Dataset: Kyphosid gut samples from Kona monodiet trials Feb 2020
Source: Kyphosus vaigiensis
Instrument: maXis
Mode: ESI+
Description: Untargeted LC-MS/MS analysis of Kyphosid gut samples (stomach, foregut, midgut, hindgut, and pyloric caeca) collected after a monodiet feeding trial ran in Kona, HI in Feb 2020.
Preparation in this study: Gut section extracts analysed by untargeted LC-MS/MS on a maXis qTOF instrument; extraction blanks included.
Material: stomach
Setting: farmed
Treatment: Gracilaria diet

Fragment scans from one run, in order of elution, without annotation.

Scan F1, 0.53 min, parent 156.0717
81.0351: 9%
82.0426: 17%
83.0507: 45%
84.0550: 4%
93.0356: 39%
94.0402: 3%
95.0518: 6%
110.0635: 100%
111.0492: 2%
111.0672: 4%

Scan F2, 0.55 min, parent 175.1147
84.0712: 26%
98.0521: 11%
112.0795: 8%
116.0628: 39%
117.0686: 3%
130.0908: 100%
130.1145: 3%
131.0945: 11%
158.0871: 15%
175.1137: 15%

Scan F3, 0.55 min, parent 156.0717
81.0349: 11%
82.0421: 15%
83.0507: 54%
84.0541: 3%
93.0362: 35%
94.0352: 2%
95.0515: 8%
110.0638: 100%
111.0475: 2%
111.0667: 8%

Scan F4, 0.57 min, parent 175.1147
84.0715: 17%
88.0674: 4%
97.0662: 5%
98.0511: 12%
112.0798: 13%
116.0631: 51%
130.0911: 100%
131.0919: 5%
158.0881: 14%
175.1140: 21%

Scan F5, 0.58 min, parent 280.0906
84.0714: 4%
86.0864: 10%
104.0990: 35%
110.0630: 5%
147.9978: 4%
165.9962: 4%
184.0072: 4%
221.0157: 100%
222.0177: 5%
280.0892: 6%

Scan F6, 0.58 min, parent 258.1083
86.0871: 24%
98.9756: 15%
104.0991: 63%
105.1029: 3%
124.9931: 100%
125.9978: 2%
166.0586: 11%
184.0696: 65%
185.0729: 3%
258.1099: 5%

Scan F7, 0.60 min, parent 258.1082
86.0869: 25%
98.9754: 13%
104.0990: 66%
105.1025: 4%
124.9929: 100%
132.0706: 5%
166.0582: 11%
184.0693: 60%
185.0721: 3%
258.1093: 4%

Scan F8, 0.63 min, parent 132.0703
84.0353: 3%
84.0710: 100%
85.0748: 11%
87.0172: 3%
87.0450: 5%
87.0696: 7%
88.0110: 7%
90.0458: 18%
114.0605: 4%
132.0699: 9%

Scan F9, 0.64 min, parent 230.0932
95.0150: 5%
100.0130: 11%
112.0428: 48%
116.0639: 9%
127.0258: 100%
128.0279: 4%
129.0204: 3%
142.0806: 10%
143.0213: 7%
186.1043: 5%

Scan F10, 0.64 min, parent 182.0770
91.0451: 100%
92.0484: 7%
95.0404: 42%
107.0414: 17%
118.0573: 7%
119.0420: 62%
120.0456: 5%
123.0371: 46%
136.0695: 57%
147.0383: 8%

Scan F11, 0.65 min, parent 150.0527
84.0348: 100%
84.0706: 11%
85.0011: 12%
85.0191: 12%
87.0167: 62%
102.0466: 36%
104.0450: 24%
110.0269: 47%
133.0252: 56%
135.0237: 75%

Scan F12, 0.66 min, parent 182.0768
91.0452: 100%
92.0487: 5%
95.0404: 39%
107.0411: 19%
118.0577: 7%
119.0418: 55%
123.0369: 42%
136.0695: 55%
137.0732: 4%
147.0383: 7%

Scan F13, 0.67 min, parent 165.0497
77.0287: 10%
84.0717: 13%
91.0457: 38%
95.0407: 100%
96.0440: 8%
103.0466: 9%
105.0360: 13%
119.0417: 26%
123.0365: 31%
156.9678: 7%

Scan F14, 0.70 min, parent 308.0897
76.0110: 66%
84.0343: 100%
112.0435: 63%
116.0094: 76%
130.0426: 40%
142.0260: 87%
144.0055: 59%
162.0158: 76%
170.0225: 36%
179.0437: 46%

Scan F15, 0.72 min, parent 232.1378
84.0714: 24%
100.0137: 22%
116.0628: 39%
127.0255: 100%
129.0211: 11%
130.0809: 10%
137.0405: 11%
158.0878: 31%
173.0876: 17%
175.1131: 27%

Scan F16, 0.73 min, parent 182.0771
84.0714: 11%
91.0451: 100%
95.0405: 36%
107.0412: 14%
119.0416: 45%
123.0370: 39%
136.0704: 38%
138.9591: 7%
147.0379: 7%
156.9685: 8%

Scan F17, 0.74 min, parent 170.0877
82.0434: 8%
83.0509: 32%
84.9478: 4%
93.0356: 27%
110.0630: 100%
111.0674: 5%
131.0138: 3%
134.0520: 5%

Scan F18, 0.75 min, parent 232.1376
84.0722: 20%
100.9591: 14%
112.0805: 16%
116.0621: 27%
116.9560: 15%
127.0255: 100%
130.0892: 12%
158.0881: 38%
175.1182: 10%
232.1390: 13%

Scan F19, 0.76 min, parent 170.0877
81.0347: 6%
82.0429: 14%
83.0501: 42%
84.0733: 6%
93.0367: 39%
94.0416: 5%
110.0639: 100%
111.0681: 6%
131.0126: 7%
134.0546: 7%

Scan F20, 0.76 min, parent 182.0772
84.0707: 11%
91.0453: 100%
92.0469: 10%
95.0408: 52%
97.9593: 10%
107.0408: 18%
119.0420: 60%
123.0361: 38%
136.0700: 36%
174.9802: 13%

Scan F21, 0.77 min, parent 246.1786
82.0557: 5%
84.0709: 12%
95.0158: 9%
112.0429: 100%
112.9997: 6%
113.0438: 6%
128.0637: 11%
130.0427: 4%
130.0806: 9%
131.0126: 6%

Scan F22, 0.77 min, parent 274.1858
84.0714: 16%
112.0787: 7%
116.0635: 32%
130.0870: 9%
136.9242: 9%
158.0867: 33%
175.1143: 100%
185.0993: 8%
257.1581: 12%
274.1869: 13%

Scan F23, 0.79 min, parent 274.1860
84.0349: 13%
84.0714: 19%
112.0797: 14%
116.0635: 37%
130.0904: 21%
142.0908: 9%
158.0872: 30%
175.1145: 100%
257.1577: 8%
274.1835: 27%

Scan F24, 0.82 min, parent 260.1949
84.0365: 6%
84.0709: 62%
86.0869: 37%
128.0641: 14%
129.0954: 27%
130.0795: 100%
131.0818: 6%
136.0548: 6%
147.1071: 31%
158.0856: 4%

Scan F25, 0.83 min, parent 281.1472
84.0344: 100%
84.0712: 65%
104.0448: 29%
129.0952: 56%
130.0439: 37%
130.0800: 46%
133.0258: 62%
150.0524: 54%
150.0709: 29%
177.0285: 26%

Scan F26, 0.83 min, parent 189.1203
82.0562: 10%
84.0713: 100%
86.0879: 10%
110.0259: 6%
116.0643: 7%
124.0686: 9%
128.0634: 16%
129.0959: 12%
130.0809: 14%
153.0503: 12%

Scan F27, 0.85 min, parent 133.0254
84.0724: 10%
85.0030: 6%
86.0870: 100%
87.0171: 20%
91.0464: 27%
92.0152: 16%
94.0303: 4%
107.0406: 19%
110.0267: 13%
119.0282: 65%

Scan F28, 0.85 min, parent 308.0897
76.0114: 53%
84.0349: 100%
116.0091: 54%
130.0435: 68%
136.0696: 27%
142.0260: 58%
144.0061: 34%
162.0169: 74%
179.0440: 28%
231.0408: 33%

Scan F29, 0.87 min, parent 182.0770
91.0453: 100%
92.0487: 6%
95.0405: 40%
107.0414: 17%
118.0577: 6%
119.0420: 53%
120.0456: 4%
123.0372: 39%
136.0694: 49%
147.0384: 6%

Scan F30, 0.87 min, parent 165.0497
77.0286: 21%
91.0453: 46%
92.0498: 5%
95.0404: 100%
96.0441: 7%
103.0462: 4%
105.0363: 8%
119.0418: 34%
120.0478: 8%
123.0369: 34%

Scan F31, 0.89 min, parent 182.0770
77.0286: 4%
91.0453: 100%
92.0486: 6%
95.0404: 39%
107.0414: 18%
118.0581: 7%
119.0420: 51%
123.0372: 37%
136.0694: 45%
147.0383: 5%

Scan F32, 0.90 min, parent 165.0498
77.0283: 26%
91.0451: 43%
95.0403: 100%
96.0441: 7%
103.0466: 7%
105.0365: 9%
119.0419: 34%
120.0485: 7%
123.0370: 34%
149.0402: 6%

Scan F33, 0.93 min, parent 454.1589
81.0235: 12%
86.0873: 59%
98.9762: 10%
127.0434: 43%
132.0953: 100%
137.0404: 7%
156.0718: 7%
194.0418: 13%
212.0517: 14%
225.0835: 12%

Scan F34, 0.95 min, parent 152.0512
80.0148: 2%
82.0310: 3%
107.0262: 8%
110.0269: 31%
128.0384: 3%
134.0394: 5%
135.0238: 100%
136.0078: 3%
136.0253: 9%
152.0518: 23%

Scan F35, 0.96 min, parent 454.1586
81.0237: 5%
86.0870: 66%
87.0903: 5%
98.9756: 11%
99.0352: 5%
127.0433: 59%
128.0466: 4%
132.0956: 100%
133.0985: 8%
225.0841: 8%

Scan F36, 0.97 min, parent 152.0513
80.0138: 4%
91.0457: 5%
93.0005: 3%
107.0261: 6%
110.0273: 41%
128.0384: 3%
134.0382: 3%
135.0238: 100%
136.0267: 9%
152.0516: 21%

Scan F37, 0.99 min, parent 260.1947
84.0349: 10%
84.0710: 43%
86.0871: 100%
129.0956: 10%
130.0809: 13%
132.0952: 61%
147.1063: 8%
152.0640: 9%
162.0863: 11%
175.1150: 8%

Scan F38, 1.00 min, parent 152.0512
80.0149: 4%
91.0442: 4%
93.0490: 3%
107.0271: 6%
110.0273: 28%
128.0385: 4%
134.0385: 4%
135.0237: 100%
136.0268: 7%
152.0512: 24%

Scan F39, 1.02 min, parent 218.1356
84.0709: 12%
85.0191: 100%
86.0510: 18%
88.0297: 13%
130.0252: 52%
144.0977: 10%
153.0424: 24%
154.0496: 9%
155.0559: 10%
199.0504: 26%

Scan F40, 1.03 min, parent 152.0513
80.0139: 3%
92.9999: 3%
107.0272: 6%
109.0432: 3%
110.0269: 32%
128.0382: 5%
134.0402: 4%
135.0237: 100%
136.0261: 8%
152.0515: 22%

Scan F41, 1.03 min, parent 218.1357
84.0715: 11%
85.0189: 100%
86.0508: 25%
88.0296: 10%
130.0254: 58%
130.0587: 9%
153.0414: 23%
154.0499: 9%
155.0577: 11%
199.0498: 28%

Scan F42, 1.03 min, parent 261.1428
84.0346: 32%
84.0714: 100%
86.0869: 96%
129.0956: 26%
130.0794: 33%
152.0654: 19%
162.0869: 17%
182.1123: 23%
200.1243: 88%
228.1199: 18%

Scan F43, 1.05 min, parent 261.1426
84.0349: 30%
84.0712: 100%
85.0182: 16%
86.0873: 91%
129.0953: 22%
130.0798: 28%
131.0509: 17%
148.0545: 16%
182.1134: 15%
200.1241: 66%

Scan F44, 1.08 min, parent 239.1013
84.0711: 15%
86.0868: 8%
91.0446: 11%
119.0424: 26%
123.0371: 31%
129.0952: 7%
136.0692: 100%
137.0722: 8%
147.0387: 15%
165.0499: 31%

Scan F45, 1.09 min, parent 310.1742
84.0714: 29%
86.0867: 13%
98.0510: 13%
113.0632: 12%
116.0633: 33%
129.0951: 22%
130.0794: 16%
136.0587: 18%
147.1074: 27%
213.1198: 100%

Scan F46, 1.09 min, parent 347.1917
84.0349: 19%
84.0713: 17%
86.0870: 44%
129.0961: 26%
130.0434: 41%
136.0554: 100%
141.0601: 14%
147.0716: 18%
152.0508: 48%
173.1243: 54%

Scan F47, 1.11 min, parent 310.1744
84.0350: 12%
84.0720: 24%
98.0514: 13%
116.0637: 29%
129.0952: 21%
130.0789: 14%
136.0679: 13%
147.1075: 16%
204.1312: 10%
213.1197: 100%

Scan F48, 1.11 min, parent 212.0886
84.0714: 9%
91.0454: 7%
93.0609: 11%
103.0471: 10%
120.0734: 53%
138.0847: 8%
148.0702: 100%
149.0719: 8%
166.0830: 11%
194.0764: 7%

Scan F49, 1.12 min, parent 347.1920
84.0344: 27%
84.0717: 18%
86.0869: 71%
129.0967: 56%
130.0434: 91%
136.0551: 89%
143.1124: 19%
147.0707: 50%
152.0511: 60%
173.1237: 100%

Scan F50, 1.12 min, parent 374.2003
84.0348: 35%
86.0867: 100%
102.0465: 34%
129.0603: 44%
129.0959: 68%
130.0436: 60%
147.0709: 59%
183.1071: 40%
187.1400: 54%
200.1353: 51%

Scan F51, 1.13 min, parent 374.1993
84.0352: 87%
86.0868: 100%
102.0471: 43%
129.0592: 59%
129.0952: 51%
130.0428: 71%
147.0707: 50%
183.1084: 45%
187.1404: 63%
200.1361: 49%

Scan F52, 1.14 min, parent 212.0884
84.0705: 7%
91.0446: 7%
93.0607: 8%
103.0448: 12%
120.0735: 49%
121.0784: 7%
122.0900: 7%
148.0700: 100%
149.0743: 9%
166.0807: 12%

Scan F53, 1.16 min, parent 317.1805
84.0348: 62%
84.0703: 46%
86.0870: 94%
102.0457: 21%
129.0961: 73%
130.0430: 100%
130.0794: 28%
136.0702: 24%
143.1117: 52%
147.0692: 31%

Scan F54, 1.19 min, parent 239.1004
84.0709: 5%
91.0451: 13%
95.0414: 6%
119.0419: 29%
123.0368: 35%
136.0694: 100%
137.0734: 7%
147.0382: 16%
165.0494: 30%
182.0771: 5%

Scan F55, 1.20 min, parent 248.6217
84.0342: 17%
84.0707: 49%
103.0450: 16%
110.0638: 35%
120.0733: 100%
121.0769: 14%
129.0956: 25%
130.0792: 26%
144.0770: 13%
147.1071: 11%

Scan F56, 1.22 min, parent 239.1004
84.0713: 4%
91.0445: 13%
95.0404: 6%
119.0416: 27%
123.0370: 35%
136.0693: 100%
137.0718: 7%
147.0382: 16%
165.0498: 26%
182.0775: 7%

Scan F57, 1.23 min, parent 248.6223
84.0347: 30%
84.0717: 60%
103.0458: 16%
110.0637: 26%
120.0740: 100%
129.0955: 35%
130.0800: 29%
144.0751: 15%
162.0861: 12%
184.0918: 15%

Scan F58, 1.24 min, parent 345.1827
84.0712: 47%
86.0869: 79%
102.0467: 28%
110.0633: 25%
127.0426: 28%
129.0959: 48%
130.0799: 32%
152.0516: 28%
175.1143: 30%
187.1403: 100%

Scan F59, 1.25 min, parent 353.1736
84.0716: 36%
110.0635: 39%
115.0427: 21%
129.0961: 37%
130.0804: 37%
136.0703: 100%
147.1078: 23%
157.0547: 23%
164.1119: 21%
165.0493: 26%

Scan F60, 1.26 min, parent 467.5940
81.0239: 7%
110.0644: 5%
112.0427: 27%
136.0556: 100%
137.0568: 9%
152.0511: 2%
192.0715: 3%
216.0851: 20%
217.0863: 3%
332.0769: 2%

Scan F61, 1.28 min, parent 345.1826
86.0876: 54%
101.0615: 21%
102.0462: 21%
127.0442: 25%
129.0967: 34%
142.1174: 23%
158.0878: 24%
172.0666: 19%
175.1141: 38%
187.1402: 100%

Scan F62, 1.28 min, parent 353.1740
84.0711: 58%
110.0633: 38%
129.0956: 75%
130.0791: 68%
133.0552: 37%
136.0697: 100%
147.1059: 40%
157.0563: 76%
165.0501: 44%
182.0775: 39%

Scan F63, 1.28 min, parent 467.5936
81.0239: 10%
112.0429: 26%
113.0448: 2%
136.0555: 100%
137.0567: 8%
152.0495: 3%
192.0726: 3%
216.0854: 24%
217.0845: 4%
332.0717: 2%

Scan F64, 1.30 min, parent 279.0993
84.0350: 100%
84.0704: 44%
102.0467: 24%
104.0444: 73%
120.0727: 33%
129.0954: 24%
130.0798: 27%
133.0254: 94%
150.0534: 28%
168.0611: 39%

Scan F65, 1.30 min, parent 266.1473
84.0347: 25%
84.0713: 32%
86.0868: 60%
110.0634: 24%
116.0636: 47%
120.0737: 100%
129.0977: 23%
130.0898: 26%
143.1117: 28%
175.1141: 76%

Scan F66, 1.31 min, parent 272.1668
84.0341: 19%
84.0715: 29%
86.0861: 17%
110.0625: 29%
112.0423: 45%
127.0814: 15%
129.0965: 17%
136.0550: 100%
147.1060: 21%
175.1138: 30%

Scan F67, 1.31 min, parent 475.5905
86.0877: 12%
112.0429: 45%
133.0540: 14%
136.0554: 100%
152.0510: 66%
185.1609: 21%
213.1552: 8%
216.0862: 20%
227.0630: 17%
244.0902: 16%

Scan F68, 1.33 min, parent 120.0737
77.0285: 27%
78.0331: 7%
91.0450: 38%
95.0402: 12%
102.0380: 7%
103.0460: 100%
104.0494: 10%
105.0365: 10%
118.0571: 14%
120.0733: 16%

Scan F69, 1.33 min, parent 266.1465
84.0344: 21%
84.0709: 19%
86.0872: 43%
103.0468: 17%
110.0639: 16%
116.0631: 38%
120.0733: 100%
143.1118: 40%
158.0874: 29%
175.1143: 74%

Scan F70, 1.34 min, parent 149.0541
77.0275: 19%
79.0443: 20%
91.0449: 17%
93.0626: 7%
95.0407: 15%
103.0454: 100%
104.0496: 14%
105.0352: 7%
120.0738: 7%
131.0412: 5%

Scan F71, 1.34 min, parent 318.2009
84.0353: 30%
84.0709: 39%
86.0870: 100%
102.0462: 43%
129.0958: 31%
136.0566: 74%
171.1444: 60%
173.0880: 53%
173.1237: 47%
183.1075: 45%

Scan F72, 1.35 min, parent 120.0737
77.0286: 32%
91.0452: 45%
92.0481: 5%
95.0407: 13%
102.0380: 9%
103.0462: 100%
104.0492: 13%
105.0369: 7%
118.0568: 9%
120.0745: 15%

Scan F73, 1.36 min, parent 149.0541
77.0286: 16%
79.0446: 20%
84.0726: 5%
91.0456: 20%
93.0602: 3%
95.0410: 9%
103.0460: 100%
104.0482: 7%
105.0375: 7%
120.0748: 4%

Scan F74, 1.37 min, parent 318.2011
84.0350: 26%
84.0709: 27%
86.0872: 100%
102.0464: 51%
130.0799: 26%
136.0557: 84%
173.0887: 39%
173.1233: 75%
183.1076: 34%
217.1165: 27%

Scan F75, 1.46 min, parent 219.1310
86.0870: 100%
91.0446: 6%
110.0632: 7%
130.0587: 32%
132.0379: 23%
132.0950: 21%
157.0708: 9%
158.0549: 29%
173.1256: 8%
175.0818: 6%

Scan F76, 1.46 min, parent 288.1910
84.0713: 19%
86.0867: 100%
116.0625: 43%
120.0735: 10%
143.1112: 37%
152.0519: 10%
175.1048: 24%
185.1602: 12%
187.1392: 10%
215.1361: 13%

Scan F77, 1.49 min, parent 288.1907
84.0347: 11%
84.0715: 14%
86.0872: 100%
116.0619: 19%
136.0581: 9%
143.1111: 19%
152.0503: 11%
173.1224: 8%
175.1043: 21%
185.1597: 23%

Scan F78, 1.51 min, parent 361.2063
84.0355: 42%
86.0866: 100%
120.0587: 25%
129.0961: 28%
130.0432: 44%
147.0707: 27%
187.1408: 26%
196.1408: 27%
197.1248: 30%
230.1106: 35%

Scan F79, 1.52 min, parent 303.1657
84.0710: 40%
86.0872: 100%
110.0635: 35%
120.0560: 22%
129.0943: 32%
143.1126: 25%
156.0721: 23%
157.1280: 35%
183.1085: 26%
215.1351: 25%

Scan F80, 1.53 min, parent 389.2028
84.0344: 48%
86.0872: 100%
130.0438: 50%
148.0543: 79%
171.1079: 38%
196.1409: 36%
197.1263: 41%
203.0998: 45%
215.1354: 36%
259.0902: 28%

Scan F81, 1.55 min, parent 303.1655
84.0703: 18%
86.0870: 100%
110.0635: 44%
120.0727: 16%
129.0953: 30%
143.1118: 15%
157.1289: 31%
183.1085: 21%
187.1391: 15%
215.1370: 20%

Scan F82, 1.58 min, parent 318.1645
84.0339: 19%
84.0714: 18%
86.0867: 100%
116.0629: 38%
129.0950: 34%
143.1120: 46%
148.0558: 21%
173.1241: 64%
185.1615: 26%
215.1351: 26%

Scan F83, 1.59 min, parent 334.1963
86.0870: 97%
101.0609: 23%
120.0729: 31%
129.0945: 20%
130.0440: 18%
136.0697: 21%
142.1165: 33%
148.0554: 18%
157.1272: 48%
187.1391: 100%

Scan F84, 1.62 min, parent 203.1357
84.0709: 26%
86.0869: 100%
87.0898: 11%
103.0458: 7%
110.0642: 4%
120.0742: 13%
130.0572: 7%
130.0919: 6%
132.0947: 28%
175.1106: 3%

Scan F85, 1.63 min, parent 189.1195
84.0713: 26%
86.0869: 100%
87.0905: 3%
103.0450: 5%
118.9573: 3%
130.0835: 3%
132.0953: 11%

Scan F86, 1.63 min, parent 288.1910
84.0350: 7%
84.0698: 12%
86.0871: 100%
129.0961: 8%
136.0562: 20%
143.1118: 20%
152.0523: 19%
173.1236: 19%
175.1084: 14%
185.1605: 13%

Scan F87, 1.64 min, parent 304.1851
84.0353: 12%
84.0701: 21%
86.0870: 100%
110.0645: 22%
120.0732: 11%
129.0947: 16%
130.0793: 12%
157.1285: 80%
187.1389: 20%
215.1366: 12%

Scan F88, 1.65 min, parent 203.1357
83.0508: 3%
84.0709: 14%
86.0871: 100%
87.0888: 6%
103.0460: 4%
110.0642: 4%
120.0733: 8%
130.0833: 4%
132.0957: 30%

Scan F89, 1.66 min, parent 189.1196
84.0714: 35%
86.0869: 100%
87.0910: 7%
110.0644: 13%
130.0767: 4%
132.0957: 26%
136.9489: 4%

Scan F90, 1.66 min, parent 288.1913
84.0349: 14%
84.0720: 14%
86.0869: 100%
129.0953: 18%
136.0562: 26%
143.1114: 29%
152.0514: 23%
173.1236: 38%
175.1090: 13%
185.1612: 17%

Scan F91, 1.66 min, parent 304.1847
84.0712: 28%
86.0867: 100%
102.0473: 13%
110.0644: 29%
120.0724: 11%
127.0806: 13%
129.0958: 19%
156.0718: 11%
157.1283: 60%
187.1405: 15%

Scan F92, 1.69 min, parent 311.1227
84.0345: 37%
119.0422: 37%
120.0741: 49%
123.0376: 53%
136.0695: 100%
147.0384: 27%
165.0493: 82%
182.0780: 19%
202.0830: 29%
213.1203: 44%

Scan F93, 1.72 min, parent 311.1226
84.0347: 26%
119.0419: 23%
120.0736: 49%
123.0370: 47%
129.0956: 17%
136.0693: 100%
147.0377: 33%
165.0502: 79%
202.0839: 21%
213.1205: 38%

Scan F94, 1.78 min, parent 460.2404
86.0866: 42%
102.0470: 31%
112.0427: 25%
130.0420: 39%
136.0548: 46%
147.0708: 100%
173.0881: 53%
201.0845: 40%
215.1369: 22%
260.1596: 22%

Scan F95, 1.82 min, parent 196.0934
84.0713: 16%
91.0454: 100%
107.0407: 16%
109.0584: 8%
118.0583: 9%
119.0417: 57%
121.0210: 16%
135.0400: 7%
136.0697: 73%
137.0532: 76%

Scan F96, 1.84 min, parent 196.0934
84.0711: 7%
91.0453: 100%
92.0496: 8%
107.0401: 24%
118.0582: 5%
119.0416: 58%
121.0221: 8%
136.0694: 64%
137.0535: 76%
138.0568: 6%

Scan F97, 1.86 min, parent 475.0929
102.0468: 8%
129.0950: 10%
136.0559: 100%
137.0565: 13%
147.1076: 6%
152.0503: 7%
173.0868: 9%
173.1234: 8%
201.1223: 8%
216.0849: 14%

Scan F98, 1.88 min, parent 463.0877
81.0243: 14%
86.0869: 16%
112.0429: 91%
130.0426: 18%
136.0556: 100%
147.0700: 23%
173.0889: 11%
201.0838: 16%
215.1352: 14%
216.0848: 31%

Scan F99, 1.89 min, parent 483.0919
81.0227: 8%
129.0947: 7%
135.0255: 7%
136.0554: 65%
137.0564: 9%
152.0511: 100%
153.0348: 9%
153.0532: 15%
216.0847: 19%
223.1510: 6%

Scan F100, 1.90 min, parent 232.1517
84.0351: 5%
84.0709: 35%
85.0184: 100%
86.0873: 16%
110.0639: 13%
129.0956: 11%
130.0807: 12%
142.0610: 8%
173.0739: 8%
188.0708: 11%
